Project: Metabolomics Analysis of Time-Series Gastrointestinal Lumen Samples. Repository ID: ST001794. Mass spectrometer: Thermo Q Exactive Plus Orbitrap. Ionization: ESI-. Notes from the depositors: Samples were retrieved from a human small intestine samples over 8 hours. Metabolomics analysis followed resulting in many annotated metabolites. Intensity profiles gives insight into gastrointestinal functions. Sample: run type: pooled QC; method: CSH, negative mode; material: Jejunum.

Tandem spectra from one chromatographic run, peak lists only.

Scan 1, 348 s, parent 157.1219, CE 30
strong (>30%): 157.1219 113.9247
medium (5-30%): 98.9375 93.0522 75.0070
weak (<5%): 113.0955

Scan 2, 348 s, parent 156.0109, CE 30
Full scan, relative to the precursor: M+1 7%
strong (>30%): 156.0109 92.0490
weak (<5%): 79.9796 78.9718

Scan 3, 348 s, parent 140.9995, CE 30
strong (>30%): 122.8867 90.9815 75.0035 127.0778 99.9284 78.9643 129.1695 78.9753 79.0797 131.1486 93.9557 70.9887

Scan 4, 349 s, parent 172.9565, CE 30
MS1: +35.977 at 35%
strong (>30%): 154.9458
medium (5-30%): 172.9564
weak (<5%): 76.9683

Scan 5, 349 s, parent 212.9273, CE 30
strong (>30%): 149.1150 147.0994
medium (5-30%): 93.0523 142.0031 92.0489 136.0421 157.0142 140.9999 137.0464 148.1118 156.0109

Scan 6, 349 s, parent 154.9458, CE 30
strong (>30%): 154.9458
weak (<5%): 72.9914 74.8999

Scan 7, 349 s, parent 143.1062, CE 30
strong (>30%): 143.1062 123.5257 111.3739 129.0819

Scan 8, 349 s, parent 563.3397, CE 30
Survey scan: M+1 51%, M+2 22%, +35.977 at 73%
strong (>30%): 493.2614
weak (<5%): 563.3389 199.1139 123.3118

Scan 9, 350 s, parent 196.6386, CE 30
strong (>30%): 176.9280 154.9461 138.6927 115.7936 130.3911 140.9337 75.7996 164.7658 106.4070 75.4516 75.4719

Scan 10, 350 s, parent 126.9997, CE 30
strong (>30%): 105.0764 77.2603

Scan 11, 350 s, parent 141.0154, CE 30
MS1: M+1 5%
strong (>30%): 94.9750 117.7548 106.5309 108.3605 70.4393

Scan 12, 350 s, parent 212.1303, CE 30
strong (>30%): 148.1116 146.0959 140.9997 92.0489
medium (5-30%): 156.0109 136.0420 134.0263

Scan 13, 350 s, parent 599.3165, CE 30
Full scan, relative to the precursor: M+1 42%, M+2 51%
strong (>30%): 493.2605
medium (5-30%): 193.9432 118.8697 240.7711 270.7290

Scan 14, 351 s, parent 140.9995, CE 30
strong (>30%): 126.0558 86.9489 106.0040 81.8743 75.0366 116.0079 112.0542 94.1051 70.0965 107.1259 101.9510 122.0378

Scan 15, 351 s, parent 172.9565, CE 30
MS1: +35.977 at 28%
strong (>30%): 154.9458
medium (5-30%): 172.9565
weak (<5%): 76.9685 154.9767

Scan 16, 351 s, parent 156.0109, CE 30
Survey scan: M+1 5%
strong (>30%): 156.0109 92.0489
weak (<5%): 79.9795 78.9716 138.1258

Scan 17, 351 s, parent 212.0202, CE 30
strong (>30%): 148.1116 146.0958 92.0490 140.9998
medium (5-30%): 136.0421 156.0110 134.0263

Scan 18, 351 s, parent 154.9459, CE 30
strong (>30%): 154.9458
weak (<5%): 72.9914 105.0152 122.0338

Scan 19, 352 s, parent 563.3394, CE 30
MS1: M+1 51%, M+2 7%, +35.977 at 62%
strong (>30%): 493.2614
weak (<5%): 493.3441 563.3366 282.2539 491.0635

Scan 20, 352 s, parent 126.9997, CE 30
strong (>30%): 90.8973 71.6431

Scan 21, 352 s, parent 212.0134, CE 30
strong (>30%): 148.1116 146.0958 92.0490 140.9998
medium (5-30%): 136.0420 156.0111

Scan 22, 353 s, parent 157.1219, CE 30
strong (>30%): 157.1219 113.9248
medium (5-30%): 98.9378 75.0072
weak (<5%): 93.0525 113.0952 89.0234

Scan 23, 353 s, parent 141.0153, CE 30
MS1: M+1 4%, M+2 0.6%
strong (>30%): 90.6630 85.4568 135.7885 74.9620

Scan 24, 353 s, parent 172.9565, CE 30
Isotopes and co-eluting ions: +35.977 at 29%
strong (>30%): 154.9457
medium (5-30%): 172.9564
weak (<5%): 76.9683 154.9154 154.9839

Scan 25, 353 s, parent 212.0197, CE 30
strong (>30%): 148.1116 146.0958 92.0490 141.0001
medium (5-30%): 136.0420 156.0109

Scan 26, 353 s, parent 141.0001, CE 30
strong (>30%): 126.9438 133.3396 122.5851 115.2229 101.0846

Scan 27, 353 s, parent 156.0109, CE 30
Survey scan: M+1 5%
strong (>30%): 156.0109 92.0490
weak (<5%): 78.9719 79.9795 124.8359

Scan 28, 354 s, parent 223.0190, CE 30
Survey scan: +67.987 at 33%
strong (>30%): 141.0154
medium (5-30%): 203.7924
weak (<5%): 90.7300

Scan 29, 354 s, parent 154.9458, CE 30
strong (>30%): 154.9458
weak (<5%): 72.9915 87.0069 77.1007

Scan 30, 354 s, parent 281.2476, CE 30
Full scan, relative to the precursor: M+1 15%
strong (>30%): 281.2475
weak (<5%): 264.1093

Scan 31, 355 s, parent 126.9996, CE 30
strong (>30%): 85.4314 80.0159

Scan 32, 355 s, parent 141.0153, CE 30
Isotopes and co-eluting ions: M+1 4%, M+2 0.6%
strong (>30%): 123.6350 85.0243 88.8888 113.2703

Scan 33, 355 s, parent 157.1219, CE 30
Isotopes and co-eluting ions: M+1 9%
strong (>30%): 157.1218 113.9246
medium (5-30%): 98.9376 75.0073
weak (<5%): 93.0522 113.0954 96.9747

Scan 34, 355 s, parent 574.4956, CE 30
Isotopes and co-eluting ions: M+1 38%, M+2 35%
strong (>30%): 442.3592 87.9082 131.1126 82.0678 315.3531

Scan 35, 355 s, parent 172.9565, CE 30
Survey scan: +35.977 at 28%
strong (>30%): 154.9458
medium (5-30%): 172.9564
weak (<5%): 76.9683 154.9146

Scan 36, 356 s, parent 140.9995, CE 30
strong (>30%): 73.5041 116.2976

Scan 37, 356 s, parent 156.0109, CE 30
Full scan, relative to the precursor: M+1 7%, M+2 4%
strong (>30%): 156.0110 92.0490
weak (<5%): 79.9795

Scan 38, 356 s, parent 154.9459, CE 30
strong (>30%): 154.9458
weak (<5%): 72.9915 131.9646 146.9340

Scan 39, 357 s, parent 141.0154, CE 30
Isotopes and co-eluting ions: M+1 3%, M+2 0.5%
strong (>30%): 92.6626 113.2202

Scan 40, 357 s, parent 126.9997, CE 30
strong (>30%): 92.8965 103.5446

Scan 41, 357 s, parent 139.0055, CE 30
strong (>30%): 96.9584 139.0050
weak (<5%): 124.2405 131.8447

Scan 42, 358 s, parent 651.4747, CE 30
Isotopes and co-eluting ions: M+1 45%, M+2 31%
strong (>30%): 199.3253 584.8327 148.7287 605.8873 304.2275 91.6059

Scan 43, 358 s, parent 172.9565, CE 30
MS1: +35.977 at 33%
strong (>30%): 154.9458
medium (5-30%): 172.9564
weak (<5%): 76.9684

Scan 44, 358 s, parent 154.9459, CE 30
strong (>30%): 154.9458
weak (<5%): 72.9915 77.2093

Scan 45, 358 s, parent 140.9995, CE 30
strong (>30%): 101.2810 121.2890 83.8158

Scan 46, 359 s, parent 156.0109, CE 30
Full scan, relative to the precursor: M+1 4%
strong (>30%): 156.0110 92.0490
weak (<5%): 79.9795 78.9719

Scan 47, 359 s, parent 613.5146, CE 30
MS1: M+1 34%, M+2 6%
strong (>30%): 304.2121 553.5287 106.1890 158.3359 145.3058 309.2964 161.6732

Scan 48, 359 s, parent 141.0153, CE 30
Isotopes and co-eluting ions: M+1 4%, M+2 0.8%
strong (>30%): 88.7641 75.6677 93.3725 138.7769 78.0367 74.7824

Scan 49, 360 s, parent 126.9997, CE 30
strong (>30%): 72.6875

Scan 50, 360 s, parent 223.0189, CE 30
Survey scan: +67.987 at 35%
strong (>30%): 141.0153
medium (5-30%): 116.9712 86.8981 99.0310

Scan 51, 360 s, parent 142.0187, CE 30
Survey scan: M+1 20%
strong (>30%): 107.0846

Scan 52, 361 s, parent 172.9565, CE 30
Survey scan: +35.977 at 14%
strong (>30%): 154.9458
medium (5-30%): 172.9564
weak (<5%): 76.9685 154.9150

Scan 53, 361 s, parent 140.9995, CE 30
strong (>30%): 72.5325 89.3216 83.0790 98.8345

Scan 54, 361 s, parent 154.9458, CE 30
strong (>30%): 154.9458
weak (<5%): 72.9915 141.5570

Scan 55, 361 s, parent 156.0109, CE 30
strong (>30%): 156.0109 92.0489
weak (<5%): 78.9719 79.9796 142.0531

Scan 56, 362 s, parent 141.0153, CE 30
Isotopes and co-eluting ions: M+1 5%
strong (>30%): 81.4441

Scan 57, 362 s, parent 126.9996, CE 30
strong (>30%): 113.6311

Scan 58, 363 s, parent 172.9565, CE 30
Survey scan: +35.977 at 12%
strong (>30%): 154.9458
medium (5-30%): 172.9565
weak (<5%): 76.9683

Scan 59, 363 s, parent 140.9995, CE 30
strong (>30%): 81.0576 85.9345 117.8872 111.0964 100.0861 70.0497 77.9171 76.8959 126.9687 111.8459 118.0248 85.9406 135.9601 120.1169 71.9177 130.0526 74.0199 86.1208

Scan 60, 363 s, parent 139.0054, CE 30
strong (>30%): 96.9585
medium (5-30%): 139.0057
weak (<5%): 105.5985 135.1977
